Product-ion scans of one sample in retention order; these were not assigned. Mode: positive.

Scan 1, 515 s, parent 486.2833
[
#1 263.044 | 10
#2 336.162 | 8
#3 357.198 | 8
#4 397.221 | 9
#5 399.299 | 8
#6 410.208 | 11
#7 413.168 | 13
#8 426.288 | 13
#9 429.114 | 8
#10 442.254 | 10
#11 451.269 | 20
#12 456.000 | 13
#13 458.111 | 8
#14 468.246 | 100
#15 469.206 | 79
#16 470.443 | 10
#17 477.231 | 11
#18 477.960 | 14
]

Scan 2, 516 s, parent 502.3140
[
#1 119.085 | 100
#2 120.089 | 34
#3 121.028 | 43
#4 133.064 | 33
#5 133.086 | 16
#6 149.131 | 16
#7 184.060 | 13
#8 211.025 | 12
#9 233.151 | 22
#10 234.154 | 17
#11 263.043 | 21
#12 271.004 | 15
#13 395.064 | 25
#14 409.106 | 31
#15 418.192 | 19
#16 442.224 | 57
#17 475.098 | 16
#18 485.125 | 43
]

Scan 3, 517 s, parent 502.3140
[
#1 309.151 | 7
#2 361.311 | 33
#3 415.220 | 11
#4 426.205 | 7
#5 429.262 | 15
#6 431.290 | 8
#7 442.232 | 10
#8 446.263 | 8
#9 456.215 | 11
#10 458.305 | 12
#11 460.503 | 7
#12 461.229 | 6
#13 467.330 | 14
#14 472.213 | 42
#15 473.116 | 6
#16 484.289 | 79
#17 485.275 | 100
#18 493.451 | 28
]

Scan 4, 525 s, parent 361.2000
[
#1 91.054 | 28
#2 92.057 | 12
#3 165.017 | 8
#4 183.137 | 70
#5 184.141 | 100
#6 239.067 | 5
#7 291.087 | 5
#8 291.193 | 7
#9 298.171 | 4
#10 333.111 | 7
#11 343.097 | 5
#12 344.974 | 7
]

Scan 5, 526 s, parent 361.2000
[
#1 183.099 | 27
#2 184.118 | 36
#3 251.099 | 5
#4 253.108 | 7
#5 269.174 | 8
#6 279.135 | 4
#7 291.094 | 6
#8 298.107 | 11
#9 305.031 | 6
#10 315.227 | 27
#11 316.161 | 100
#12 317.074 | 6
#13 319.147 | 4
#14 326.937 | 23
#15 333.130 | 9
#16 343.099 | 66
#17 344.119 | 12
]

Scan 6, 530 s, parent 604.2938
[
#1 467.128 | 5
#2 469.224 | 9
#3 485.182 | 9
#4 513.191 | 54
#5 525.210 | 5
#6 531.165 | 16
#7 543.266 | 7
#8 569.245 | 100
#9 586.267 | 8
#10 587.224 | 48
]

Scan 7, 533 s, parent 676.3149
[
#1 299.183 | 8
#2 477.382 | 7
#3 485.245 | 7
#4 491.450 | 7
#5 541.250 | 24
#6 557.301 | 10
#7 569.338 | 13
#8 585.194 | 9
#9 600.361 | 7
#10 603.262 | 70
#11 615.046 | 10
#12 616.333 | 12
#13 632.237 | 13
#14 641.273 | 66
#15 643.990 | 8
#16 658.092 | 77
#17 659.193 | 100
#18 667.025 | 10
]

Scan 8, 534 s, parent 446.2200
[
#1 298.165 | 5
#2 335.101 | 9
#3 402.256 | 4
#4 411.261 | 23
#5 427.270 | 4
#6 428.239 | 34
#7 429.191 | 100
#8 430.086 | 65
#9 437.117 | 7
]

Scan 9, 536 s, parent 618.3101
[
#1 483.154 | 6
#2 486.185 | 10
#3 487.118 | 6
#4 504.174 | 7
#5 507.263 | 13
#6 509.208 | 9
#7 519.352 | 6
#8 555.302 | 9
#9 565.305 | 10
#10 572.286 | 8
#11 575.262 | 7
#12 582.235 | 9
#13 583.271 | 100
#14 588.344 | 7
#15 600.138 | 82
#16 601.194 | 90
#17 602.050 | 6
#18 609.273 | 10
]

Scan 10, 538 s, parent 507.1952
[
#1 427.167 | 39
#2 472.152 | 10
#3 489.251 | 10
#4 490.186 | 100
]

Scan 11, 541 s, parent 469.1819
[
#1 319.103 | 16
#2 347.065 | 10
#3 355.150 | 5
#4 369.151 | 8
#5 375.084 | 23
#6 399.135 | 4
#7 413.120 | 11
#8 423.310 | 10
#9 425.256 | 5
#10 433.332 | 6
#11 439.193 | 9
#12 441.295 | 8
#13 451.187 | 100
#14 452.250 | 31
#15 469.175 | 67
]

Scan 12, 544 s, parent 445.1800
[
#1 119.027 | 22
#2 133.015 | 5
#3 279.101 | 14
#4 293.055 | 7
#5 295.102 | 8
#6 297.131 | 33
#7 311.096 | 33
#8 334.134 | 6
#9 341.029 | 4
#10 351.199 | 4
#11 385.188 | 4
#12 389.203 | 5
#13 399.251 | 9
#14 409.268 | 6
#15 427.189 | 67
#16 428.169 | 27
#17 429.062 | 100
]

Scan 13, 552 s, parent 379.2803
[
#1 233.102 | 4
#2 265.150 | 100
#3 303.180 | 15
#4 309.147 | 53
#5 333.194 | 14
#6 349.230 | 5
#7 361.151 | 16
#8 362.105 | 5
]

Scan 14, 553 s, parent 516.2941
[
#1 375.178 | 6
#2 423.122 | 7
#3 429.240 | 9
#4 453.267 | 7
#5 456.217 | 9
#6 459.246 | 16
#7 460.237 | 43
#8 463.110 | 7
#9 470.210 | 12
#10 472.234 | 8
#11 473.250 | 10
#12 480.304 | 9
#13 481.188 | 28
#14 486.194 | 13
#15 498.113 | 70
#16 499.118 | 100
#17 499.959 | 7
#18 507.447 | 22
]

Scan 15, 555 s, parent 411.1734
[
#1 111.015 | 11
#2 119.012 | 11
#3 133.014 | 100
#4 215.065 | 11
#5 237.070 | 53
#6 243.060 | 57
#7 261.074 | 22
#8 265.112 | 10
#9 267.103 | 9
#10 277.141 | 42
#11 293.121 | 62
#12 305.055 | 13
#13 317.084 | 20
#14 355.136 | 76
#15 365.208 | 11
#16 383.189 | 8
#17 393.188 | 75
#18 394.206 | 11
]

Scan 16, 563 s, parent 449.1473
[
#1 393.027 | 100
#2 431.177 | 16
#3 432.204 | 20
#4 449.146 | 4
]

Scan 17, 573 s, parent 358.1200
[
#1 111.043 | 5
#2 120.056 | 36
#3 129.054 | 5
#4 148.051 | 100
#5 149.059 | 8
#6 166.061 | 4
#7 194.044 | 20
#8 247.052 | 5
#9 269.127 | 10
#10 294.108 | 8
#11 312.117 | 5
]

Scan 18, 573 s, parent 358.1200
[
#1 149.004 | 7
#2 194.030 | 4
#3 247.024 | 7
#4 269.097 | 4
#5 277.091 | 12
#6 294.079 | 12
#7 295.088 | 52
#8 312.095 | 50
#9 340.080 | 100
#10 341.124 | 12
]

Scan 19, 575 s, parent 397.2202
[
#1 119.047 | 15
#2 132.997 | 29
#3 155.058 | 10
#4 173.042 | 30
#5 185.039 | 50
#6 195.055 | 42
#7 247.156 | 11
#8 265.100 | 82
#9 269.113 | 23
#10 279.131 | 12
#11 283.161 | 15
#12 327.145 | 13
#13 341.148 | 17
#14 351.174 | 15
#15 361.200 | 18
#16 369.187 | 37
#17 379.174 | 100
#18 380.136 | 16
]

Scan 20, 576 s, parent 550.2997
[
#1 365.139 | 6
#2 439.184 | 12
#3 504.055 | 6
#4 515.210 | 98
#5 532.269 | 36
#6 533.269 | 100
#7 541.910 | 5
]

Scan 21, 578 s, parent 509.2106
[
#1 107.049 | 5
#2 119.085 | 11
#3 133.064 | 10
#4 135.080 | 4
#5 226.178 | 9
#6 270.203 | 6
#7 424.168 | 100
#8 431.191 | 11
#9 453.171 | 58
#10 461.205 | 4
#11 465.186 | 5
#12 481.199 | 6
#13 491.221 | 11
#14 509.210 | 84
]

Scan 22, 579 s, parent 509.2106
[
#1 381.122 | 8
#2 409.206 | 4
#3 424.105 | 21
#4 449.147 | 6
#5 453.132 | 53
#6 463.177 | 9
#7 465.217 | 6
#8 473.290 | 7
#9 474.162 | 22
#10 479.266 | 6
#11 481.268 | 13
#12 490.260 | 6
#13 491.214 | 67
#14 492.150 | 100
#15 500.787 | 5
]

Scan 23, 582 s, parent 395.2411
[
#1 201.003 | 14
#2 211.071 | 9
#3 221.039 | 90
#4 228.009 | 6
#5 235.109 | 9
#6 245.138 | 10
#7 277.107 | 36
#8 281.170 | 10
#9 289.153 | 7
#10 295.202 | 7
#11 321.117 | 15
#12 335.157 | 6
#13 339.117 | 38
#14 347.181 | 9
#15 349.125 | 15
#16 367.229 | 8
#17 377.157 | 100
#18 378.197 | 14
]

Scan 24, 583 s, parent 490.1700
[
#1 119.077 | 4
#2 132.977 | 5
#3 209.061 | 12
#4 279.065 | 16
#5 281.048 | 7
#6 297.165 | 4
#7 305.149 | 9
#8 340.092 | 16
#9 401.192 | 8
#10 409.173 | 5
#11 427.155 | 17
#12 444.151 | 32
#13 446.298 | 4
#14 455.198 | 29
#15 472.163 | 55
#16 473.208 | 100
#17 481.150 | 7
]

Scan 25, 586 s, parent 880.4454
[
#1 531.322 | 5
#2 620.543 | 5
#3 681.434 | 7
#4 695.578 | 17
#5 703.270 | 4
#6 747.551 | 5
#7 779.495 | 4
#8 793.530 | 25
#9 819.506 | 4
#10 820.515 | 47
#11 824.388 | 5
#12 827.424 | 17
#13 844.782 | 12
#14 845.420 | 100
#15 848.648 | 5
#16 862.404 | 37
#17 863.444 | 75
]

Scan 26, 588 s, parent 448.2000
[
#1 235.036 | 10
#2 280.162 | 4
#3 297.169 | 5
#4 372.244 | 4
#5 377.178 | 6
#6 388.212 | 5
#7 392.145 | 4
#8 402.219 | 7
#9 405.247 | 5
#10 412.254 | 5
#11 413.198 | 19
#12 429.236 | 7
#13 430.213 | 72
#14 431.183 | 100
#15 432.150 | 11
#16 439.166 | 14
#17 439.932 | 6
]

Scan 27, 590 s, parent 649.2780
[
#1 420.146 | 14
#2 512.204 | 43
#3 514.216 | 31
#4 530.189 | 68
#5 532.222 | 23
#6 558.186 | 100
#7 570.297 | 4
#8 576.176 | 89
#9 588.290 | 20
#10 614.259 | 35
#11 631.329 | 18
#12 632.312 | 45
]

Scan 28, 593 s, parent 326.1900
[
#1 100.112 | 19
#2 165.089 | 15
#3 207.100 | 11
#4 208.169 | 71
#5 209.115 | 12
#6 209.173 | 15
#7 226.180 | 100
#8 227.182 | 21
#9 270.133 | 12
#10 297.009 | 12
#11 307.132 | 12
#12 307.168 | 15
#13 308.135 | 13
#14 308.168 | 11
#15 308.257 | 28
#16 309.261 | 15
#17 311.939 | 15
#18 313.004 | 13
]

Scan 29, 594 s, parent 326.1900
[
#1 225.080 | 33
#2 253.095 | 4
#3 280.155 | 8
#4 281.170 | 15
#5 308.300 | 15
#6 309.153 | 100
]

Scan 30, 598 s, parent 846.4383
[
#1 415.230 | 100
#2 432.208 | 51
#3 531.364 | 5
#4 548.211 | 5
#5 553.242 | 5
#6 639.755 | 9
#7 652.309 | 5
#8 661.614 | 35
#9 662.504 | 6
#10 731.756 | 7
#11 765.292 | 8
#12 783.448 | 7
#13 785.449 | 7
#14 802.377 | 5
#15 810.603 | 10
#16 811.372 | 13
#17 819.306 | 6
#18 829.329 | 15
]

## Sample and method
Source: Homo sapiens
Mass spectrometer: LTQ Orbitrap Velos
Study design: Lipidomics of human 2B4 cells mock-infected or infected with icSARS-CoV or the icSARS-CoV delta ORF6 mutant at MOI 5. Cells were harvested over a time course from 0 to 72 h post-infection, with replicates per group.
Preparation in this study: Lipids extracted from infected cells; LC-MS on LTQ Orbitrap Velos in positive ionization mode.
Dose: MOI 5
Treatment: icSARS-CoV delta ORF6 mutant infection
Time: 60 h post-infection
Material: cells
Strain: 2B4
Method: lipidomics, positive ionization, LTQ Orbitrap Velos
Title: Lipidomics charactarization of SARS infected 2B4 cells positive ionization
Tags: proteomics
